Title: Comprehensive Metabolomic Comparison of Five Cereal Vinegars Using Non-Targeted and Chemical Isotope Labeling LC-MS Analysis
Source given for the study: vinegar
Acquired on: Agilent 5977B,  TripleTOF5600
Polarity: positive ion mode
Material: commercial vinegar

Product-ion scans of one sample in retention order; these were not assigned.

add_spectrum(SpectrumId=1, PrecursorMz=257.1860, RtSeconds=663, msms=[(69.0723, 9.8), (70.0676, 99.0), (86.0978, 33.3), (144.1020, 100.0), (257.1863, 3.8)])

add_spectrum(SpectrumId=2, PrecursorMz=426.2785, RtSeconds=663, msms=[(70.0666, 43.4), (72.0839, 16.3), (86.1002, 17.2), (116.0734, 21.4), (169.1363, 25.7), (183.1457, 31.6), (184.1497, 20.5), (197.1284, 14.4), (211.1423, 47.7), (212.1435, 17.0), (212.1536, 15.0), (311.2169, 48.4), (408.2270, 13.9), (426.2785, 100.0)])

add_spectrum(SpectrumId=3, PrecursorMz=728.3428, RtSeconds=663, msms=[(146.0919, 9.8), (209.0902, 15.9), (240.0993, 13.4), (257.1250, 20.1), (263.1384, 24.4), (264.1427, 16.8), (337.1516, 42.4), (338.1555, 33.3), (354.1799, 19.8), (355.1808, 17.3), (465.2100, 42.3), (466.2162, 54.4), (563.2676, 9.7), (728.3412, 100.0)])

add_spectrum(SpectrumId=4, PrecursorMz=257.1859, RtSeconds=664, msms=[(69.0721, 7.9), (70.0671, 80.3), (86.0981, 27.2), (144.1019, 100.0), (257.1869, 3.6)])

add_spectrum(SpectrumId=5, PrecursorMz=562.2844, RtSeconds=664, msms=[(70.0671, 13.6), (120.0833, 18.5), (186.0933, 9.9), (187.1080, 100.0), (249.1238, 30.9), (277.1185, 43.2), (286.1749, 12.0), (317.1329, 4.8), (318.1382, 3.0), (318.1461, 3.6), (376.1845, 19.1), (562.2784, 60.4)])

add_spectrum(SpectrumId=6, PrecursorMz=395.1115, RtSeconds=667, msms=[(98.9764, 17.5), (110.9734, 23.2), (145.0282, 60.1), (152.9902, 17.7), (177.0538, 100.0), (187.0269, 26.3), (194.9946, 25.2), (225.0067, 28.9), (233.0089, 30.1), (249.0681, 17.1), (255.0154, 19.9), (285.0256, 25.1), (307.0502, 25.3), (335.0398, 19.1)])

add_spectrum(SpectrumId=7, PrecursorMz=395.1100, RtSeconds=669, msms=[(110.9760, 27.6), (117.0335, 22.8), (145.0267, 65.9), (152.9860, 26.1), (170.9973, 27.0), (177.0541, 100.0), (187.0276, 29.9), (194.9960, 30.0), (213.9937, 22.7), (225.0045, 34.5), (233.0151, 31.4), (247.0300, 24.4), (285.0300, 36.3), (347.0463, 22.3)])

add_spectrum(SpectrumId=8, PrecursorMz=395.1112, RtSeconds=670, msms=[(98.9771, 29.2), (110.9752, 21.9), (117.0315, 21.6), (136.9927, 20.3), (145.0268, 85.3), (177.0523, 100.0), (194.9964, 32.7), (225.0092, 56.9), (229.0261, 18.4), (233.0104, 30.5), (249.0763, 21.9), (255.0175, 30.5), (263.0401, 39.4), (377.2783, 20.2)])

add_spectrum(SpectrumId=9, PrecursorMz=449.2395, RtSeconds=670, msms=[(70.0676, 31.2), (159.1118, 16.4), (263.1395, 100.0)])

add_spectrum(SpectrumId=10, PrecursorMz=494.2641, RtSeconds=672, msms=[(127.0871, 22.9), (155.0786, 18.7), (155.0908, 26.7), (209.0921, 15.5), (229.1518, 35.7), (286.1717, 50.7), (286.1890, 27.2), (363.1682, 16.3), (410.2228, 26.0), (410.2439, 39.0), (422.2144, 13.2), (440.2308, 13.5), (476.2386, 28.1), (494.2603, 100.0)])

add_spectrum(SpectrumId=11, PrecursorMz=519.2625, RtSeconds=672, msms=[(116.0727, 27.1), (120.0796, 25.0), (147.0641, 11.8), (213.1274, 8.1), (240.0966, 13.0), (263.1328, 6.8), (281.0500, 16.4), (283.0770, 7.0), (326.9678, 7.6), (359.1813, 7.9), (370.1658, 8.1), (387.1804, 22.0), (502.2237, 12.5), (519.2618, 100.0)])

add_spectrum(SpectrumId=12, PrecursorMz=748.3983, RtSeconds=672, msms=[(86.0979, 15.3), (177.0599, 10.3), (209.1023, 10.0), (242.1534, 18.6), (306.1350, 16.1), (336.1609, 9.9), (361.1914, 10.2), (367.2360, 48.7), (395.2264, 59.5), (412.2648, 21.1), (450.2359, 22.1), (523.2834, 100.0), (730.3408, 12.5), (748.3939, 42.2)])

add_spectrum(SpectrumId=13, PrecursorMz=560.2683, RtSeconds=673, msms=[(70.0702, 1.1), (213.1208, 1.7), (214.1338, 1.5), (231.0725, 1.6), (288.1284, 3.2), (306.1071, 4.8), (311.1673, 1.8), (350.1339, 6.4), (403.1603, 13.5), (447.1845, 21.8), (516.1984, 2.0), (516.2346, 5.4), (516.2604, 2.9), (560.2692, 100.0)])

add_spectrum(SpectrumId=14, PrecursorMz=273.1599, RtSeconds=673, msms=[(131.0599, 6.3), (156.0672, 13.5), (157.0755, 18.9), (158.0826, 35.8), (159.0902, 56.9), (169.0739, 5.7), (171.0898, 19.5), (172.0994, 4.7), (185.1063, 25.5), (188.0697, 6.7), (216.0896, 5.1), (229.0963, 8.1), (230.1048, 5.6), (273.1585, 100.0)])

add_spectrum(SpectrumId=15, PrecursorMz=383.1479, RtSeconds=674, msms=[(70.0682, 18.4), (103.0563, 16.9), (120.0805, 100.0), (121.9934, 18.4), (167.0135, 32.6), (231.0993, 14.9), (234.0545, 21.0), (250.0525, 32.0), (251.0763, 21.2), (260.0307, 19.7), (278.0461, 33.7), (362.1086, 21.6), (379.1084, 15.1), (383.1484, 77.4)])

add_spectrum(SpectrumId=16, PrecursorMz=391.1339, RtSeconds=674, msms=[(70.0661, 14.2), (120.0796, 18.1), (149.0233, 100.0), (154.9919, 12.6), (217.1348, 13.3), (266.0292, 16.6), (276.0096, 7.5), (294.0056, 8.4), (294.0181, 15.1), (359.0540, 7.8), (361.0531, 8.9), (377.0615, 16.8), (378.0811, 12.8), (391.1397, 14.5)])

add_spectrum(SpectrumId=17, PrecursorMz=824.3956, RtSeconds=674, msms=[(226.1180, 19.8), (262.1525, 5.2), (337.1530, 8.5), (354.1793, 27.4), (373.1818, 6.8), (452.2094, 7.8), (469.2384, 25.9), (470.2426, 10.1), (501.2449, 9.1), (581.2703, 27.3), (598.3000, 7.2), (709.3357, 100.0), (807.3568, 5.7), (824.3969, 71.3)])

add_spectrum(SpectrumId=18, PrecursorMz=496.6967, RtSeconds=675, msms=[(70.0666, 10.6), (255.0829, 9.6), (283.0688, 9.0), (375.1079, 12.3), (384.1320, 11.8), (431.6843, 10.4), (432.1752, 41.0), (432.6788, 11.1), (473.6873, 11.6), (474.1899, 26.9), (487.6958, 14.8), (488.1718, 11.1), (488.1917, 11.8), (496.6969, 100.0)])

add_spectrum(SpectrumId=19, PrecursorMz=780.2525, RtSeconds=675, msms=[(294.0117, 5.3), (295.0240, 6.3), (394.0769, 5.7), (421.0987, 9.2), (434.1273, 7.7), (437.2394, 5.1), (492.1189, 8.2), (524.2048, 6.5), (568.1371, 5.8), (589.1910, 10.9), (709.2012, 9.8), (722.2574, 8.8), (762.3869, 14.7), (780.2542, 100.0)])

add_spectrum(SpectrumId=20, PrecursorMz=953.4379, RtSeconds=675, msms=[(244.1287, 18.1), (245.1143, 19.9), (257.1248, 9.3), (337.1511, 25.3), (354.1777, 10.1), (465.2092, 35.9), (466.1923, 15.4), (470.2300, 11.2), (489.2385, 27.4), (562.2626, 15.0), (681.3354, 22.0), (709.3315, 63.4), (710.3163, 42.9), (953.4369, 100.0)])

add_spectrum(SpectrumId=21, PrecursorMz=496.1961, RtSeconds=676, msms=[(70.0663, 9.6), (225.0766, 8.1), (321.0883, 6.4), (351.1654, 6.7), (383.1549, 7.4), (423.1602, 9.6), (431.6788, 27.2), (432.1650, 6.7), (464.6834, 10.1), (473.1945, 8.6), (473.6957, 8.2), (487.1871, 8.7), (487.6780, 14.7), (496.1967, 100.0)])

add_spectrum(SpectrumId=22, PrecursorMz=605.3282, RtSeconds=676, msms=[(70.0692, 3.1), (136.0424, 8.1), (187.1408, 5.3), (187.1514, 8.1), (217.1393, 3.6), (221.1228, 7.9), (227.1029, 3.7), (244.1168, 9.5), (244.1306, 42.2), (245.1283, 5.8), (274.1180, 5.1), (349.1755, 7.6), (391.1973, 34.3), (605.3248, 100.0)])

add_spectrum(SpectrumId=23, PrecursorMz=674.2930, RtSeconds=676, msms=[(120.0773, 2.9), (156.0693, 5.9), (177.0589, 5.6), (213.1595, 4.6), (222.1049, 2.4), (235.1275, 3.2), (253.1277, 8.0), (301.1458, 8.2), (319.1532, 12.7), (466.2137, 3.4), (496.1801, 3.5), (656.2780, 4.7), (656.3045, 4.1), (674.2889, 100.0)])

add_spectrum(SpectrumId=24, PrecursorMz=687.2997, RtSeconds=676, msms=[(70.0666, 12.0), (217.1342, 50.7), (245.1235, 25.7), (249.1151, 14.5), (314.1819, 21.0), (342.1710, 32.1), (429.2134, 24.5), (447.2296, 100.0), (479.2086, 30.9), (540.2548, 29.0), (582.2618, 28.6), (669.2764, 15.3), (669.3052, 24.7), (670.3157, 23.0)])

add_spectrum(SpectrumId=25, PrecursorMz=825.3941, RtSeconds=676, msms=[(226.1154, 10.0), (244.1314, 11.5), (342.1635, 12.9), (354.1792, 10.3), (355.1818, 22.0), (469.2457, 13.3), (470.2505, 20.5), (582.2764, 12.7), (617.2996, 11.4), (693.3115, 13.0), (709.3125, 9.8), (709.3527, 13.5), (710.3389, 100.0), (825.3852, 77.1)])

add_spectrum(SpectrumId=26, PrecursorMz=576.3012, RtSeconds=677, msms=[(70.0681, 18.2), (120.0814, 9.1), (148.0686, 5.1), (154.0796, 3.9), (171.1523, 4.1), (199.1445, 15.5), (217.1274, 4.6), (229.1510, 4.7), (231.0955, 100.0), (245.1305, 9.8), (295.1099, 10.7), (378.1667, 43.6), (558.2311, 19.7), (576.2947, 39.9)])

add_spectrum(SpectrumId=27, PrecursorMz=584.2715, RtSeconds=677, msms=[(70.0670, 16.4), (120.0803, 21.5), (136.0716, 14.8), (193.1041, 20.2), (199.1016, 12.5), (213.1335, 11.1), (217.1174, 100.0), (245.1252, 11.9), (271.1399, 10.4), (325.0872, 13.7), (364.1726, 38.6), (465.2250, 10.9), (566.2266, 13.5), (584.2789, 83.9)])

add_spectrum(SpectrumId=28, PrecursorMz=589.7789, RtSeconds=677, msms=[(70.0681, 17.9), (115.0841, 12.8), (130.0571, 11.9), (147.0771, 33.8), (181.0936, 25.5), (209.0941, 20.1), (226.1156, 19.5), (244.1284, 100.0), (258.1125, 16.0), (338.1379, 13.7), (438.1990, 35.5), (466.1942, 45.2), (469.2355, 20.5), (563.2361, 46.2)])

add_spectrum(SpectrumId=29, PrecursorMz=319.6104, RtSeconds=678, msms=[(70.0675, 91.3), (84.0466, 97.2), (121.9898, 57.3), (163.0199, 37.0), (219.0438, 65.5), (221.0617, 56.7), (223.0757, 68.4), (232.0848, 100.0), (241.0947, 61.5), (255.0888, 82.9), (283.0664, 56.5), (297.1000, 36.8), (301.0914, 47.7), (311.0751, 37.7)])

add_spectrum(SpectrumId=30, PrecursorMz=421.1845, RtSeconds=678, msms=[(91.0524, 9.6), (129.0677, 19.1), (141.0700, 9.6), (157.0676, 6.7), (159.0704, 8.5), (187.0752, 18.4), (218.0873, 20.8), (249.1094, 100.0), (299.1226, 9.3), (313.1157, 7.1), (363.0995, 21.7), (403.1240, 10.8), (403.1665, 10.8), (421.1834, 12.4)])

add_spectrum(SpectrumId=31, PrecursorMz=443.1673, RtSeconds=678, msms=[(86.0983, 2.3), (120.0817, 4.2), (121.0606, 1.8), (178.0682, 5.8), (183.1048, 3.0), (194.0838, 2.3), (213.1243, 2.4), (241.1567, 5.1), (281.0825, 4.6), (295.1331, 3.8), (315.1180, 1.9), (325.1828, 2.0), (425.1791, 2.3), (443.1733, 100.0)])

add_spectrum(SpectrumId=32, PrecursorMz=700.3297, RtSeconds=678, msms=[(70.0672, 10.4), (199.1105, 9.7), (217.1213, 100.0), (245.1265, 6.9), (337.1429, 7.6), (443.1701, 19.1), (444.1825, 10.3), (456.2008, 6.8), (456.2184, 7.8), (461.2393, 28.9), (484.2231, 26.4), (563.1179, 23.8), (682.3093, 7.7), (700.3317, 80.6)])

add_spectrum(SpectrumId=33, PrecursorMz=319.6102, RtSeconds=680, msms=[(70.0670, 97.2), (84.0445, 78.4), (121.9896, 50.6), (136.0049, 54.7), (139.9999, 69.0), (171.0162, 40.4), (186.0214, 43.7), (219.0432, 54.2), (232.0855, 83.4), (241.0932, 83.5), (244.0730, 42.9), (255.0860, 54.9), (283.0718, 100.0), (311.0656, 44.4)])

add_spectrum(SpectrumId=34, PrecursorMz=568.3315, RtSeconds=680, msms=[(70.0670, 15.1), (169.1349, 6.6), (170.1351, 6.4), (183.1503, 32.9), (211.1453, 38.2), (245.1140, 45.7), (324.2277, 19.1), (328.2258, 10.9), (329.2253, 12.2), (338.1436, 6.0), (358.1905, 12.8), (437.2137, 10.3), (437.2374, 7.3), (568.3295, 100.0)])

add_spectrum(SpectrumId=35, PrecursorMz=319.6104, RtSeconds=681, msms=[(70.0672, 73.4), (84.0465, 55.7), (121.9933, 45.6), (136.0090, 60.9), (149.9856, 38.7), (219.0438, 100.0), (223.0821, 34.2), (232.0815, 34.9), (237.0683, 33.6), (241.0960, 80.9), (246.0636, 41.0), (255.0865, 41.8), (283.0732, 40.3), (301.1054, 45.4)])

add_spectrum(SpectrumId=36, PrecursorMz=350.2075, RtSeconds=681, msms=[(69.0719, 11.2), (86.0976, 100.0), (120.0801, 46.0), (130.0708, 3.4), (157.1318, 41.8), (166.0846, 57.9), (185.1226, 20.3), (185.1336, 9.3), (191.1111, 3.7), (237.1218, 45.0), (287.1639, 6.1), (321.1541, 4.3)])

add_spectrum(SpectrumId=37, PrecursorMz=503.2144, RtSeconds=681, msms=[(70.0675, 28.2), (84.0453, 5.2), (120.0817, 3.7), (167.0813, 4.1), (195.0765, 5.7), (217.1330, 3.8), (241.0823, 3.9), (263.1396, 100.0), (388.1699, 4.0), (503.2119, 12.0)])

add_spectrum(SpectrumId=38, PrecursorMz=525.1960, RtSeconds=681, msms=[(70.0673, 1.5), (188.0693, 3.0), (213.1254, 1.3), (215.1383, 3.7), (235.0682, 3.5), (263.0615, 3.1), (281.0731, 3.1), (281.0884, 3.1), (285.1031, 1.9), (285.1197, 12.7), (360.1302, 2.5), (378.1286, 16.9), (507.1943, 1.6), (525.1990, 100.0)])

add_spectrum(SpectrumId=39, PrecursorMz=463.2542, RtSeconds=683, msms=[(70.0666, 28.8), (120.0801, 8.6), (173.1275, 14.1), (183.1493, 6.6), (229.1552, 31.4), (263.1031, 3.1), (263.1384, 100.0), (445.2094, 4.7), (463.2473, 86.0)])

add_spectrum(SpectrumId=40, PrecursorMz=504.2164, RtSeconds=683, msms=[(70.0671, 31.2), (71.0692, 8.5), (84.0427, 5.6), (86.0993, 3.9), (120.0797, 6.7), (167.0874, 4.0), (217.1364, 4.2), (241.1009, 3.4), (263.1392, 67.5), (264.1441, 100.0), (339.1413, 10.1), (361.1908, 4.8), (458.2193, 4.0), (486.2137, 4.8)])

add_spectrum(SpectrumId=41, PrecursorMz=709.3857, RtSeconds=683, msms=[(130.0523, 7.0), (147.0774, 7.0), (226.1190, 24.1), (227.1067, 6.4), (240.1023, 13.0), (244.1287, 100.0), (325.1955, 15.9), (353.1868, 25.1), (366.2362, 7.3), (372.1900, 42.4), (438.2811, 6.0), (451.2349, 9.4), (466.2658, 9.5), (709.3817, 48.4)])

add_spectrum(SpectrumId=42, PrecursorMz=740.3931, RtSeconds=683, msms=[(146.0872, 7.5), (222.0805, 6.6), (240.0970, 53.0), (257.1293, 10.6), (336.1974, 8.1), (368.1560, 38.0), (385.1701, 6.9), (385.1958, 6.9), (397.2086, 10.5), (462.1744, 15.2), (496.2180, 100.0), (564.2744, 8.4), (609.2755, 47.7), (609.3054, 88.8)])

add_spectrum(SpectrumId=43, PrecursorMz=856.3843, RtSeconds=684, msms=[(241.0839, 3.2), (263.1371, 18.6), (351.1207, 3.1), (355.1623, 3.7), (360.1918, 100.0), (369.1393, 6.5), (386.1627, 3.5), (488.2612, 3.3), (497.2050, 9.5), (594.2482, 12.4), (638.2164, 3.1), (838.3787, 4.9), (856.3847, 60.4)])

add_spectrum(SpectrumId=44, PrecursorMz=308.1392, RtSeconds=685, msms=[(91.0516, 5.8), (154.0673, 4.7), (155.0717, 4.8), (181.0775, 7.2), (182.0777, 5.2), (206.0877, 5.5), (234.1135, 4.7), (238.1297, 18.9), (262.1093, 7.4), (262.1367, 27.2), (264.1468, 28.0), (280.1496, 9.0), (290.1312, 11.1), (308.1422, 100.0)])

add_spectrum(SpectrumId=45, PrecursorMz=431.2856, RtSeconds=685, msms=[(70.0666, 8.1), (86.0981, 42.6), (116.0696, 4.3), (128.1084, 7.9), (169.0839, 5.2), (171.1100, 7.5), (173.1276, 100.0), (201.1226, 51.3), (231.1694, 56.9), (269.1840, 5.3), (314.1902, 7.1), (314.2097, 19.1), (413.1819, 8.2), (431.2865, 10.4)])

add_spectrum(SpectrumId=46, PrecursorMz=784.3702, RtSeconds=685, msms=[(203.1029, 16.2), (217.1358, 18.4), (337.1515, 51.1), (338.1551, 35.4), (434.2026, 11.6), (435.2137, 12.9), (441.1988, 16.4), (448.2166, 16.1), (553.2836, 15.0), (554.2856, 35.5), (576.2795, 13.4), (581.2776, 33.6), (582.2711, 68.0), (784.3616, 100.0)])

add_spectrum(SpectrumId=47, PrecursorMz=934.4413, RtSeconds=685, msms=[(217.1266, 4.4), (226.1163, 7.8), (257.1268, 7.6), (337.1463, 12.1), (354.1765, 6.8), (465.2087, 29.1), (470.2482, 9.8), (562.2559, 7.5), (591.2545, 6.9), (681.3366, 4.8), (691.3846, 5.5), (709.3235, 58.9), (726.3481, 5.4), (934.4300, 100.0)])

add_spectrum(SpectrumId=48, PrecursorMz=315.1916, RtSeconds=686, msms=[(69.0723, 8.6), (70.0678, 23.4), (98.0975, 11.4), (141.0646, 3.1), (144.1011, 100.0), (197.1277, 4.1), (297.1223, 6.2)])

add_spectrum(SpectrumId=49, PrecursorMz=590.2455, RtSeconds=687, msms=[(70.0668, 17.5), (157.0967, 3.4), (185.0961, 3.4), (217.1322, 7.1), (244.1260, 3.7), (263.1393, 100.0), (350.1687, 24.9), (379.1590, 7.8), (397.1819, 3.6), (407.1604, 5.2), (425.1673, 8.6), (544.2377, 7.3), (572.2281, 11.4), (572.2546, 7.4)])

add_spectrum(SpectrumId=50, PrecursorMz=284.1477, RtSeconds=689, msms=[(77.0407, 41.7), (91.0606, 16.2), (103.0535, 17.2), (105.0386, 17.4), (137.0558, 15.9), (146.0647, 16.4), (151.0927, 16.7), (163.0873, 54.1), (164.0884, 30.4), (175.0764, 35.9), (178.0548, 18.1), (180.0673, 18.2), (219.1016, 20.1), (284.1455, 100.0)])

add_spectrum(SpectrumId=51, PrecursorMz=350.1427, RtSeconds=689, msms=[(120.0790, 61.6), (143.0701, 18.7), (144.0777, 80.7), (145.0832, 97.0), (154.0620, 20.1), (155.0675, 18.7), (171.0636, 24.2), (171.0865, 18.2), (172.0951, 27.3), (182.0791, 49.1), (218.1050, 31.6), (228.1210, 19.2), (246.0951, 25.4), (274.1234, 100.0)])

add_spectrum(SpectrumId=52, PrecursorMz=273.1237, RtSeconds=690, msms=[(128.0478, 7.2), (129.0676, 6.2), (131.0750, 8.3), (143.0686, 21.8), (144.0770, 100.0), (154.0641, 22.6), (156.0673, 12.5), (160.0933, 6.9), (166.0647, 9.4), (166.0783, 7.0), (171.0851, 11.9), (181.0758, 13.5), (193.0284, 5.1), (217.0984, 8.0)])

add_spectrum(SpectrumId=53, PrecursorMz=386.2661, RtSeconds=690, msms=[(70.0659, 88.0), (72.0789, 13.1), (128.0763, 17.4), (168.0675, 20.0), (169.1309, 100.0), (190.1443, 15.9), (197.1287, 86.3), (213.1593, 16.9), (269.0699, 19.0), (296.1959, 13.3), (315.0464, 20.5), (340.0858, 42.7), (368.1335, 14.8), (368.1525, 14.8)])

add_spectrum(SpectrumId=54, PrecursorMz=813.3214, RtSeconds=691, msms=[(146.0334, 8.6), (177.0553, 67.3), (178.0603, 30.9), (309.0972, 96.6), (310.0987, 100.0), (341.1733, 16.4), (441.1344, 11.2), (441.1609, 11.2), (442.1248, 15.0), (442.1476, 37.4), (795.3016, 30.1), (795.3875, 10.0), (813.3094, 15.2), (813.3242, 93.6)])

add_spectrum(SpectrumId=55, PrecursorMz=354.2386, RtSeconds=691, msms=[(70.0673, 88.0), (86.0968, 14.8), (98.0599, 5.9), (126.0549, 7.2), (144.1005, 93.8), (167.1507, 3.3), (183.1501, 37.3), (211.1416, 28.8), (241.1521, 100.0), (336.1157, 3.1), (354.2336, 8.0)])

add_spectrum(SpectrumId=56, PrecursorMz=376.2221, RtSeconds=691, msms=[(70.0668, 12.2), (86.0973, 14.9), (116.0689, 15.4), (120.0789, 49.2), (133.0736, 3.3), (138.0629, 2.5), (228.0863, 3.2), (230.0838, 4.9), (233.1561, 6.5), (233.1678, 19.0), (237.0226, 4.4), (261.1632, 12.1), (263.1412, 12.7), (376.2201, 100.0)])

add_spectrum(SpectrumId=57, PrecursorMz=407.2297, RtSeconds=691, msms=[(86.0983, 80.0), (120.0778, 55.5), (156.0754, 31.7), (166.1265, 18.7), (189.1250, 19.9), (225.1259, 43.5), (242.1516, 56.3), (276.1241, 36.1), (277.1220, 36.2), (309.1267, 25.5), (341.1277, 20.1), (371.1658, 20.9), (389.1648, 100.0), (389.2395, 35.7)])

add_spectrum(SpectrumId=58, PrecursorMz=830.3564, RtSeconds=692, msms=[(70.0668, 7.3), (199.1065, 14.3), (227.1026, 43.0), (245.1120, 100.0), (355.1786, 14.8), (374.1639, 10.9), (453.1997, 23.9), (457.2073, 10.8), (470.2166, 9.8), (471.2117, 97.1), (586.2465, 39.5), (715.3002, 34.6), (812.3292, 15.2), (812.3853, 8.0)])

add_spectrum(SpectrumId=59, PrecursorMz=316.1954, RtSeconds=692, msms=[(69.0727, 23.6), (70.0678, 36.6), (71.0710, 7.6), (86.0977, 12.4), (98.0980, 13.3), (99.0997, 14.9), (116.0629, 8.1), (144.1006, 100.0), (145.1035, 81.4), (185.0885, 8.1), (199.1764, 12.7), (244.0957, 14.0), (298.1166, 7.7), (298.1726, 7.7)])

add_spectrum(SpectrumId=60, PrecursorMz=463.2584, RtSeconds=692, msms=[(69.0721, 5.4), (86.0977, 62.7), (87.0568, 5.2), (128.1058, 7.0), (150.0574, 13.5), (173.1265, 100.0), (199.1841, 3.6), (201.1216, 50.8), (263.1400, 73.7), (269.1824, 7.0), (314.2033, 27.5)])

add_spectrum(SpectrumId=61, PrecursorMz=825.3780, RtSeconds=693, msms=[(226.1192, 40.3), (227.1038, 15.8), (244.1292, 50.6), (245.1163, 26.7), (262.1555, 14.5), (373.1865, 28.9), (374.1719, 10.1), (452.2121, 8.8), (453.2010, 22.5), (470.2308, 73.3), (581.2736, 73.4), (582.2565, 28.7), (617.2927, 25.2), (825.3792, 100.0)])

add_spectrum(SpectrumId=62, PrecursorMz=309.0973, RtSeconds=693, msms=[(63.0293, 4.0), (70.0675, 6.2), (85.0339, 3.7), (89.0405, 16.1), (117.0327, 29.1), (134.0379, 10.4), (145.0264, 72.3), (149.0604, 12.7), (155.0509, 3.1), (177.0555, 100.0), (245.1618, 4.7), (309.1007, 7.0)])

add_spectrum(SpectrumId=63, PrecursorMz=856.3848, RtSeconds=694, msms=[(240.0944, 8.2), (263.1391, 18.2), (360.1925, 100.0), (369.1445, 3.5), (497.2019, 9.0), (594.2618, 4.5), (856.3828, 52.0)])

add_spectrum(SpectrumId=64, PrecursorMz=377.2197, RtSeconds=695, msms=[(70.0673, 3.9), (86.0983, 9.9), (116.0675, 7.0), (116.0778, 3.0), (117.0678, 5.0), (120.0848, 6.0), (121.0836, 11.2), (151.0388, 8.0), (156.0785, 8.1), (167.0810, 9.0), (194.0651, 2.6), (234.1637, 20.5), (241.1501, 4.3), (377.2145, 100.0)])

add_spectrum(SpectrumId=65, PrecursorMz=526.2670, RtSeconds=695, msms=[(70.0704, 2.7), (116.0690, 2.3), (183.1525, 4.3), (229.1557, 7.9), (236.1261, 2.2), (280.1322, 4.4), (282.1420, 6.6), (298.1378, 6.0), (316.1878, 2.1), (326.2113, 4.5), (379.1994, 28.5), (393.2005, 2.3), (411.2113, 2.4), (526.2604, 100.0)])

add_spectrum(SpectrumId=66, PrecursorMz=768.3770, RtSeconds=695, msms=[(86.0982, 12.4), (145.0274, 7.6), (177.0540, 62.5), (243.1347, 12.1), (245.1139, 66.6), (309.0970, 100.0), (356.2278, 6.1), (367.2329, 29.1), (395.2265, 27.6), (441.1284, 5.9), (441.1492, 15.7), (524.2686, 49.5), (573.1725, 8.1), (768.3716, 36.5)])

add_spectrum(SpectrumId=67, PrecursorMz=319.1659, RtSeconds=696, msms=[(105.0717, 0.9), (119.0590, 17.1), (120.0774, 1.0), (131.0604, 2.1), (132.0640, 1.0), (145.0719, 1.1), (187.0866, 0.9), (205.0954, 22.4), (217.0904, 3.5), (231.1198, 2.8), (233.1257, 9.7), (245.1239, 1.6), (285.0845, 1.2), (319.1616, 100.0)])

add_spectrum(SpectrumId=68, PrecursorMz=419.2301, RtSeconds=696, msms=[(70.0675, 38.4), (72.0846, 9.5), (120.0819, 17.8), (129.1003, 12.8), (149.0249, 11.4), (158.1182, 6.8), (165.1029, 6.0), (216.1205, 7.4), (230.1177, 7.1), (263.1388, 100.0), (288.1057, 5.3), (335.1953, 14.2), (365.2097, 5.9), (383.2186, 26.4)])

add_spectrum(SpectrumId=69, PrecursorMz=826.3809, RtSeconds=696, msms=[(147.0757, 6.1), (227.1042, 10.6), (228.1019, 6.5), (244.1276, 45.6), (245.1283, 19.5), (374.1750, 8.7), (452.2216, 5.7), (470.2219, 19.5), (471.2297, 23.1), (581.2805, 5.2), (582.2606, 22.8), (583.2612, 25.1), (618.2934, 14.0), (826.3810, 100.0)])

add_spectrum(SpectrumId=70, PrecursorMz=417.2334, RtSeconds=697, msms=[(72.0827, 10.6), (86.0965, 30.8), (143.1120, 10.0), (157.1311, 13.0), (175.0784, 11.0), (183.1198, 11.3), (188.0733, 8.6), (189.1202, 12.9), (201.1242, 100.0), (229.1156, 58.3), (233.1546, 9.5), (258.1147, 23.4), (270.0834, 13.7), (286.1367, 8.8)])

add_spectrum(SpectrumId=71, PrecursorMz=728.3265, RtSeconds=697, msms=[(70.0666, 8.6), (129.0655, 7.9), (181.0968, 14.9), (209.0911, 17.5), (240.0975, 20.5), (258.1086, 17.4), (263.1389, 85.7), (338.1354, 21.6), (355.1621, 26.4), (438.1988, 14.1), (466.1916, 67.6), (563.2434, 9.0), (710.3130, 14.7), (728.3209, 100.0)])

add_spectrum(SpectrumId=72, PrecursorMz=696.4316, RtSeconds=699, msms=[(147.0956, 9.1), (169.1338, 11.1), (197.1286, 24.3), (296.1959, 30.6), (341.1795, 34.3), (341.2009, 9.6), (383.2289, 10.2), (453.2160, 13.3), (457.2377, 12.2), (482.2714, 8.5), (482.2983, 41.9), (488.2396, 14.9), (679.4192, 41.9), (696.4291, 100.0)])

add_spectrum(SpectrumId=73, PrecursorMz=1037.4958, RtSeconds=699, msms=[(259.1395, 2.1), (279.1247, 2.2), (474.1959, 3.5), (527.2227, 6.0), (545.2213, 5.6), (563.2493, 3.1), (658.3358, 4.5), (670.3174, 2.2), (741.3376, 3.5), (759.3477, 13.7), (759.3803, 8.4), (823.3401, 8.7), (823.3901, 10.3), (1037.5044, 100.0)])

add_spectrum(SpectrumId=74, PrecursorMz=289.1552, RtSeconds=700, msms=[(128.0538, 10.6), (130.0652, 100.0), (132.0442, 24.3), (132.0825, 11.3), (142.0659, 12.5), (144.1012, 12.7), (146.0617, 11.0), (158.0614, 95.1), (160.0769, 23.2), (169.0748, 9.6), (175.0897, 12.4), (187.0855, 13.5), (243.1488, 72.6), (289.1525, 82.9)])

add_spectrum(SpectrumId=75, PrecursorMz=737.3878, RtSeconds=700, msms=[(136.0742, 3.9), (235.1418, 6.2), (263.1388, 7.3), (279.1335, 24.3), (376.1890, 100.0), (459.2541, 3.9), (475.2495, 3.4), (475.2653, 4.7), (737.3828, 66.7)])

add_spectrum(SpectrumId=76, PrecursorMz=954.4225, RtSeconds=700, msms=[(217.1327, 5.4), (244.1314, 8.3), (245.1160, 9.1), (258.1116, 5.8), (338.1324, 7.1), (355.1618, 5.7), (466.1895, 24.0), (489.2303, 12.9), (563.2380, 12.1), (682.3153, 21.8), (683.2902, 5.2), (710.3066, 60.0), (711.2923, 18.4), (954.4177, 100.0)])

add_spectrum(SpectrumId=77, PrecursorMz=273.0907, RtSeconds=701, msms=[(56.9792, 5.2), (83.9924, 8.9), (86.9572, 7.4), (107.0891, 4.7), (111.9871, 22.3), (133.1012, 6.6), (138.0082, 14.7), (140.0218, 5.4), (156.0103, 100.0), (156.0531, 4.3), (168.0802, 5.9), (174.0158, 6.0), (209.0699, 21.4), (227.0897, 37.8)])

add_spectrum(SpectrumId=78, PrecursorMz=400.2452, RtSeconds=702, msms=[(70.0666, 27.1), (86.0989, 14.6), (169.1322, 16.0), (197.1282, 11.0), (216.1069, 8.7), (244.0940, 100.0), (258.1353, 6.3), (276.1404, 6.5), (287.1583, 15.8), (301.1704, 37.5), (301.1859, 14.5), (336.1445, 8.1), (354.2185, 10.2), (377.6868, 11.5)])

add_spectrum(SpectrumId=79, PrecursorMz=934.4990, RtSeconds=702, msms=[(226.1181, 22.8), (243.1478, 9.3), (244.1276, 16.0), (354.1747, 76.4), (465.2046, 31.1), (470.2318, 16.2), (562.2520, 11.0), (580.2578, 10.4), (597.2960, 100.0), (681.3530, 18.7), (691.3702, 46.7), (691.4055, 9.8), (709.3352, 47.7), (934.5086, 49.3)])

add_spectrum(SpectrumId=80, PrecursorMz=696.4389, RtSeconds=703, msms=[(147.0980, 25.9), (203.1328, 11.0), (244.1288, 27.8), (295.1703, 14.7), (328.2299, 13.5), (341.1821, 47.5), (367.2335, 23.3), (471.2532, 12.9), (484.2051, 19.6), (488.2509, 31.4), (565.2617, 22.6), (678.3201, 10.8), (679.2971, 12.4), (679.4133, 100.0)])

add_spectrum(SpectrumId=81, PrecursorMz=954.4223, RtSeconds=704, msms=[(217.1335, 4.6), (240.1017, 3.7), (245.1144, 12.4), (258.1099, 5.2), (338.1310, 5.5), (355.1583, 6.9), (466.1913, 24.0), (471.2161, 11.9), (489.2322, 14.7), (563.2465, 11.7), (682.3226, 20.8), (710.3119, 60.1), (715.3293, 4.5), (954.4283, 100.0)])

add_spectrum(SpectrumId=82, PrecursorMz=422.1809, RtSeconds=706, msms=[(120.0827, 4.9), (157.0610, 4.5), (159.0788, 13.6), (173.0595, 5.9), (185.0608, 6.3), (187.0736, 9.4), (203.0745, 4.9), (204.0780, 17.8), (217.0871, 8.2), (231.0683, 4.4), (233.0825, 7.7), (235.0562, 5.9), (263.0915, 100.0), (281.1038, 9.7)])

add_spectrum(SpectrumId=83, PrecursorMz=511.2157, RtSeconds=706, msms=[(137.0491, 9.1), (203.0718, 5.5), (213.1159, 5.0), (233.0815, 4.0), (246.0885, 4.1), (286.0970, 5.8), (327.1133, 4.7), (365.1382, 4.9), (383.1498, 13.5), (383.1713, 8.4), (410.0916, 5.2), (466.1894, 27.0), (494.1920, 5.8), (511.2131, 100.0)])

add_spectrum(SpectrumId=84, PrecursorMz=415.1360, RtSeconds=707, msms=[(70.0643, 4.2), (72.0823, 3.5), (86.1007, 1.7), (134.0685, 2.9), (144.1001, 3.0), (185.0694, 6.4), (203.1321, 3.6), (213.1532, 5.5), (222.0482, 2.8), (243.0661, 2.0), (289.2159, 4.3), (319.1731, 3.4), (397.1380, 13.7), (415.1329, 100.0)])

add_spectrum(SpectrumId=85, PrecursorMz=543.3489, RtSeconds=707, msms=[(86.0968, 36.5), (186.0853, 28.2), (199.1786, 37.2), (203.1377, 17.5), (227.1705, 14.6), (284.1968, 14.8), (299.1729, 42.6), (313.2087, 14.0), (317.1812, 22.0), (341.2169, 15.5), (384.2639, 25.0), (459.2295, 19.8), (489.2510, 20.5), (543.3439, 100.0)])

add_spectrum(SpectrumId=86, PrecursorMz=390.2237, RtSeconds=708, msms=[(132.0928, 12.7), (144.1022, 100.0), (175.0832, 14.6), (213.1149, 30.2), (219.1325, 18.3), (231.1377, 22.0), (241.1171, 12.8), (251.9655, 13.1), (266.9985, 16.9), (268.9914, 31.6), (326.0995, 12.4), (344.1848, 12.8), (357.0688, 26.0), (372.2541, 15.9)])

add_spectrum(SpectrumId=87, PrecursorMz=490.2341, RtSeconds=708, msms=[(116.0688, 6.6), (120.0806, 66.6), (165.1009, 31.8), (186.0880, 8.4), (214.0888, 8.0), (215.1373, 15.4), (242.0817, 14.2), (259.1111, 19.7), (276.1336, 100.0), (347.2106, 6.4), (369.2067, 6.9), (375.1974, 24.5), (375.2144, 16.0), (387.2068, 14.4)])

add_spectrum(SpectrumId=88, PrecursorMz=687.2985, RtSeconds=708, msms=[(70.0661, 10.2), (213.1265, 10.1), (217.1335, 19.8), (227.0989, 6.5), (245.1127, 100.0), (296.1206, 9.0), (296.1393, 13.4), (317.1811, 17.0), (415.1833, 7.1), (475.3043, 11.3), (489.2384, 21.1), (669.2667, 13.5), (669.3416, 6.7), (687.2888, 38.5)])

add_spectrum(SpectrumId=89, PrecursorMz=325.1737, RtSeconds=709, msms=[(164.0447, 2.0), (166.0818, 1.5), (205.0810, 2.2), (212.0908, 14.0), (220.1008, 1.7), (226.1061, 40.2), (234.1211, 1.8), (251.1105, 4.9), (307.1175, 1.3), (325.1698, 100.0)])

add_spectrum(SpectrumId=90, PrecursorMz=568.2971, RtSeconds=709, msms=[(70.0681, 13.4), (213.1232, 8.4), (245.1138, 100.0), (568.2892, 3.5)])

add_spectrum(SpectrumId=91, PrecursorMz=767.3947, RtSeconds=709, msms=[(235.1432, 3.4), (263.1412, 3.6), (279.1320, 9.8), (295.1261, 35.4), (322.1349, 7.7), (376.1921, 6.2), (392.1811, 100.0), (435.2105, 4.2), (435.2343, 3.6), (505.2542, 4.8), (695.3518, 5.6), (713.3542, 19.4), (749.3742, 3.5), (767.3919, 51.7)])
